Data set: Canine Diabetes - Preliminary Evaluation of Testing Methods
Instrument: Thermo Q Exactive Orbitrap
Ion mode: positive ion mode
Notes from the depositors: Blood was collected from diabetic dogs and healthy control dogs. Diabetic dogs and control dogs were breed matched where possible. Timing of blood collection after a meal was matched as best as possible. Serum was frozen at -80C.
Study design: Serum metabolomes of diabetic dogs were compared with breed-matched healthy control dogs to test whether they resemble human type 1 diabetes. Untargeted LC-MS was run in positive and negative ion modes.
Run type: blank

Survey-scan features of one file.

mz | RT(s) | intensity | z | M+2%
81.520 | 951 | 1.5e5 | - | -
93.503 | 951 | 8.8e4 | - | -
89.507 | 952 | 3.5e5 | - | -
91.008 | 952 | 3.0e5 | - | -
70.991 | 952 | 1.7e5 | - | -
92.006 | 952 | 1.0e5 | - | -
418.744 | 952 | 7.0e4 | - | -
81.520 | 952 | 1.3e5 | - | -
120.527 | 952 | 6.1e4 | - | -
813.612 | 953 | 1.9e5 | 1 | -
110.897 | 953 | 1.1e5 | - | -
325.937 | 953 | 7.3e4 | - | -
89.008 | 953 | 3.6e5 | - | -
89.507 | 953 | 3.4e5 | - | -
101.034 | 953 | 1.4e5 | - | -
156.076 | 953 | 9.6e4 | - | -
115.050 | 953 | 9.1e4 | - | -
103.086 | 953 | 4.3e5 | - | -
87.092 | 953 | 2.6e5 | - | -
98.071 | 953 | 1.6e5 | - | -
108.068 | 953 | 1.3e5 | - | -
99.092 | 953 | 1.1e5 | - | -
96.068 | 953 | 8.9e4 | - | -
162.102 | 953 | 7.2e4 | - | -
95.060 | 953 | 1.9e5 | - | -
453.242 | 954 | 6.5e4 | - | -
89.507 | 954 | 3.4e5 | - | -
768.587 | 954 | 1.1e5 | - | -
144.113 | 954 | 8.1e4 | - | -
174.090 | 954 | 7.6e4 | - | -
81.520 | 954 | 1.5e5 | - | -
153.113 | 954 | 1.3e5 | - | -
111.142 | 954 | 1.1e5 | - | -
104.107 | 954 | 6.7e4 | - | -
835.601 | 954 | 2.4e5 | - | -
70.991 | 954 | 1.6e5 | - | -
92.006 | 954 | 1.1e5 | - | -
101.011 | 954 | 7.5e4 | - | -
74.060 | 954 | 3.7e5 | - | -
206.140 | 954 | 7.1e4 | - | -
91.008 | 955 | 3.2e5 | - | -
103.955 | 955 | 1.0e5 | - | -
83.040 | 955 | 6.5e4 | - | -
142.991 | 955 | 1.2e5 | - | -
89.008 | 956 | 4.0e5 | - | -
114.518 | 956 | 9.1e4 | - | -
422.761 | 956 | 7.1e4 | 2 | -
184.017 | 956 | 6.1e4 | - | -
131.022 | 956 | 6.1e4 | - | -
70.991 | 957 | 1.4e5 | - | -
92.503 | 957 | 3.0e5 | - | -
108.068 | 957 | 1.7e5 | - | -
167.093 | 957 | 7.5e4 | - | -
179.092 | 957 | 6.1e4 | - | -
91.008 | 957 | 3.5e5 | - | -
89.507 | 957 | 3.3e5 | - | -
118.028 | 957 | 2.5e5 | - | -
92.006 | 957 | 1.2e5 | - | -
93.503 | 957 | 8.4e4 | - | -
130.097 | 957 | 7.2e4 | - | -
114.518 | 958 | 8.5e4 | - | -
504.344 | 958 | 6.5e4 | - | -
256.915 | 958 | 1.8e5 | - | -
89.008 | 959 | 3.4e5 | - | -
98.961 | 959 | 7.4e4 | - | -
81.045 | 959 | 3.7e5 | - | -
83.041 | 959 | 6.7e4 | - | -
110.988 | 960 | 2.9e5 | - | -
111.986 | 960 | 1.1e5 | - | -
111.055 | 960 | 1.1e5 | - | -
92.006 | 960 | 1.0e5 | - | -
174.090 | 960 | 1.0e5 | - | -
70.991 | 960 | 1.8e5 | - | -
89.008 | 960 | 3.9e5 | - | -
92.503 | 960 | 2.6e5 | - | -
114.518 | 960 | 7.5e4 | - | -
258.911 | 960 | 7.5e4 | - | -
81.045 | 960 | 3.7e5 | - | -
74.060 | 960 | 3.6e5 | - | -
92.006 | 960 | 9.4e4 | - | -
96.068 | 960 | 6.8e4 | - | -
86.060 | 960 | 6.7e4 | - | -
89.507 | 961 | 3.4e5 | - | -
81.520 | 961 | 1.6e5 | - | -
768.597 | 961 | 8.8e4 | - | -
138.541 | 961 | 7.0e4 | - | -
316.256 | 961 | 8.3e4 | - | -
337.234 | 961 | 8.7e4 | 1 | -
179.092 | 961 | 7.0e4 | - | -
120.527 | 961 | 6.7e4 | - | -
332.279 | 961 | 8.3e4 | - | -
113.107 | 961 | 6.5e4 | - | -
315.252 | 962 | 4.3e5 | - | -
110.990 | 962 | 2.8e5 | - | -
111.986 | 962 | 1.1e5 | - | -
83.040 | 962 | 6.4e4 | - | -
89.507 | 962 | 3.0e5 | - | -
92.006 | 962 | 1.1e5 | - | -
139.098 | 962 | 7.9e4 | - | -
91.008 | 963 | 2.9e5 | - | -
81.520 | 963 | 1.4e5 | - | -
131.081 | 963 | 7.6e4 | - | -
131.573 | 963 | 6.0e4 | - | -
89.008 | 963 | 3.1e5 | - | -
111.142 | 963 | 8.2e4 | - | -
72.081 | 963 | 6.1e4 | - | -
110.989 | 963 | 2.7e5 | - | -
768.593 | 963 | 1.0e5 | - | -
91.008 | 963 | 3.2e5 | - | -
140.995 | 963 | 2.8e5 | - | -
111.054 | 963 | 1.2e5 | - | -
110.897 | 963 | 8.5e4 | - | -
81.520 | 964 | 1.2e5 | - | -
331.283 | 964 | 1.2e5 | - | -
256.642 | 964 | 6.9e4 | - | -
111.051 | 964 | 2.6e5 | - | -
235.131 | 964 | 1.2e5 | - | -
113.107 | 964 | 7.0e4 | - | -
155.129 | 964 | 6.7e4 | - | -
119.013 | 964 | 6.2e4 | - | -
125.529 | 964 | 6.0e4 | - | -
255.645 | 965 | 1.6e5 | - | -
744.551 | 965 | 6.8e4 | - | -
81.520 | 965 | 1.5e5 | - | -
110.989 | 965 | 2.8e5 | - | -
389.268 | 965 | 1.2e5 | - | -
111.986 | 965 | 9.9e4 | - | -
99.531 | 965 | 7.2e4 | - | -
81.045 | 965 | 4.2e5 | - | -
96.055 | 965 | 9.6e4 | - | -
111.054 | 965 | 9.3e4 | - | -
107.060 | 965 | 6.8e4 | - | -
91.008 | 966 | 3.1e5 | - | -
282.278 | 966 | 1.8e5 | - | -
92.503 | 966 | 2.3e5 | - | -
104.107 | 966 | 6.3e4 | - | -
87.092 | 966 | 2.1e5 | - | -
89.008 | 967 | 3.1e5 | - | -
112.049 | 967 | 1.1e5 | - | -
93.503 | 967 | 7.0e4 | - | -
196.494 | 967 | 6.9e4 | - | -
744.550 | 967 | 6.3e4 | - | -
100.014 | 967 | 1.6e5 | - | -
81.520 | 967 | 1.5e5 | - | -
89.507 | 967 | 3.2e5 | - | -
110.989 | 968 | 2.6e5 | - | -
91.008 | 968 | 2.5e5 | - | -
111.986 | 968 | 1.1e5 | - | -
85.040 | 968 | 6.3e4 | - | -
89.008 | 968 | 3.2e5 | - | -
127.111 | 968 | 4.0e5 | - | -
92.503 | 968 | 2.5e5 | - | -
111.054 | 968 | 1.1e5 | - | -
121.015 | 968 | 6.4e4 | - | -
91.008 | 968 | 3.7e5 | - | -
422.290 | 968 | 1.0e5 | - | -
427.244 | 968 | 9.1e4 | - | -
114.518 | 968 | 7.9e4 | - | -
81.045 | 969 | 2.9e5 | - | -
92.006 | 969 | 1.2e5 | - | -
420.249 | 969 | 9.2e4 | - | -
70.991 | 969 | 1.6e5 | - | -
732.610 | 969 | 6.0e4 | - | -
768.585 | 969 | 1.1e5 | - | -
768.596 | 970 | 1.1e5 | - | -
184.485 | 970 | 6.4e4 | - | -
92.503 | 970 | 2.8e5 | - | -
422.760 | 970 | 9.2e4 | - | -
94.040 | 970 | 6.7e4 | - | -
357.301 | 970 | 6.3e4 | - | -
731.605 | 970 | 1.4e5 | - | -
110.992 | 970 | 1.6e5 | - | -
112.049 | 970 | 1.2e5 | - | -
111.051 | 971 | 2.8e5 | - | -
770.562 | 971 | 6.3e4 | - | -
116.524 | 971 | 6.1e4 | - | -
156.076 | 971 | 6.4e4 | - | -
131.573 | 971 | 6.0e4 | - | -
81.045 | 971 | 3.5e5 | - | -
140.082 | 971 | 3.3e5 | - | -
155.129 | 971 | 6.6e4 | - | -
398.761 | 971 | 6.0e4 | - | -
123.079 | 971 | 1.9e5 | - | -
108.068 | 971 | 1.6e5 | - | -
142.097 | 971 | 1.3e5 | - | -
174.090 | 971 | 8.5e4 | - | -
179.092 | 971 | 7.4e4 | - | -
160.087 | 971 | 6.3e4 | - | -
137.082 | 971 | 6.2e4 | - | -
162.102 | 971 | 6.2e4 | - | -
91.005 | 971 | 1.4e5 | - | -
92.503 | 972 | 2.7e5 | - | -
81.520 | 972 | 1.5e5 | - | -
770.570 | 972 | 6.0e4 | - | -
89.507 | 972 | 2.8e5 | - | -
139.098 | 972 | 8.1e4 | - | -
113.107 | 972 | 6.3e4 | - | -
91.008 | 972 | 2.4e5 | - | -
432.249 | 972 | 7.0e4 | - | -
78.999 | 973 | 9.8e4 | - | -
